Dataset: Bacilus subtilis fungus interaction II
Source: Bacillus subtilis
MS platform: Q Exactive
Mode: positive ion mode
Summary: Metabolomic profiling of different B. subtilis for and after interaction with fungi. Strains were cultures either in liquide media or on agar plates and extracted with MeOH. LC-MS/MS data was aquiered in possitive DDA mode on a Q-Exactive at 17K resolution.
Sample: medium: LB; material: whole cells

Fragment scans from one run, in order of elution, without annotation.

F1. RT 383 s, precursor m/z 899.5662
**DOMINANT, > 70 %** 899.568
**MINOR, 10–30 %** 645.345 657.345
**TRACE, ≤ 10 %** 85.029 97.028 206.974 270.117 347.093 405.138 416.395 472.486

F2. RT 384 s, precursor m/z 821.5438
**DOMINANT, > 70 %** 821.541
**MAJOR, 30–70 %** 247.097 265.107 283.117
**MINOR, 10–30 %** 219.102 237.112
**TRACE, ≤ 10 %** 173.096 201.091 224.255 305.100 453.675 502.279 761.523 787.791

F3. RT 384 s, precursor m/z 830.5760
**DOMINANT, > 70 %** 830.576
**MINOR, 10–30 %** 260.165 288.160 306.170 334.165 658.428 770.554
**TRACE, ≤ 10 %** 202.159 233.156 242.155 243.139 261.149 270.149 316.154 374.158 391.210 400.248 477.321 486.285 546.304 575.362 598.412 698.831 718.450

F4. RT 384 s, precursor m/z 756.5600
**DOMINANT, > 70 %** 279.085 297.097
**MAJOR, 30–70 %** 353.160
**MINOR, 10–30 %** 189.091 207.102 233.081 235.096 251.092 261.076
**TRACE, ≤ 10 %** 187.076 205.087 215.070 217.086 219.066 255.085 409.225 474.202

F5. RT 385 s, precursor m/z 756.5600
**DOMINANT, > 70 %** 297.097
**MAJOR, 30–70 %** 233.081 279.086 353.162
**MINOR, 10–30 %** 261.075
**TRACE, ≤ 10 %** 187.076 189.092 191.071 205.085 207.103 235.098 251.092 409.223 483.832

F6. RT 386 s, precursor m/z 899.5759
**DOMINANT, > 70 %** 899.568
**MINOR, 10–30 %** 645.346 657.346
**TRACE, ≤ 10 %** 91.926 815.601

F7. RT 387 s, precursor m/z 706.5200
**DOMINANT, > 70 %** 706.530
**MINOR, 10–30 %** 306.134 594.400
**TRACE, ≤ 10 %** 83.116 280.155 316.119 324.144 326.162 334.127 462.498

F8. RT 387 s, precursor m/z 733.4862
**DOMINANT, > 70 %** 733.487
**MAJOR, 30–70 %** 233.081 279.086
**MINOR, 10–30 %** 187.076 205.086 215.070 237.076 251.092 261.076 297.097 673.466
**TRACE, ≤ 10 %** 147.080 159.080 161.096 175.075 177.091 189.091 191.070 207.102 217.087 223.096 235.097 289.142 353.160 449.214 561.340 621.364

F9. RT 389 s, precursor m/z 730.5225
**DOMINANT, > 70 %** 730.524
**MAJOR, 30–70 %** 294.133 391.282
**MINOR, 10–30 %** 312.144 477.319
**TRACE, ≤ 10 %** 164.107 171.066 220.134 230.117 239.092 248.128 266.139 279.157 305.173 365.196 417.299 558.376 589.445 670.503

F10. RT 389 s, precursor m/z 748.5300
**DOMINANT, > 70 %** 205.086 251.091
**MAJOR, 30–70 %** 252.095 688.507
**MINOR, 10–30 %** 131.848 189.091 206.090 223.096 228.088 233.081 269.102 270.105 492.524 576.388 599.949
**TRACE, ≤ 10 %** 161.096

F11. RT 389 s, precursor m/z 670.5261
**DOMINANT, > 70 %** 181.050 253.071
**MAJOR, 30–70 %** 163.076 209.081 309.133
**MINOR, 10–30 %** 153.055 179.070 181.086 207.066 235.061 327.143
**TRACE, ≤ 10 %** 135.081 161.060 271.080

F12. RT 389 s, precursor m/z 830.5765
**DOMINANT, > 70 %** 830.577
**MINOR, 10–30 %** 242.154 270.149 288.159 334.165 770.555
**TRACE, ≤ 10 %** 107.049 131.049 187.075 200.144 214.159 215.144 216.100 226.123 243.138 244.170 260.164 261.149 270.176 289.143 298.144 305.172 306.170 307.154 316.155 352.176 374.159 486.283 489.324 546.307 575.356 598.409 658.429 710.533 718.451
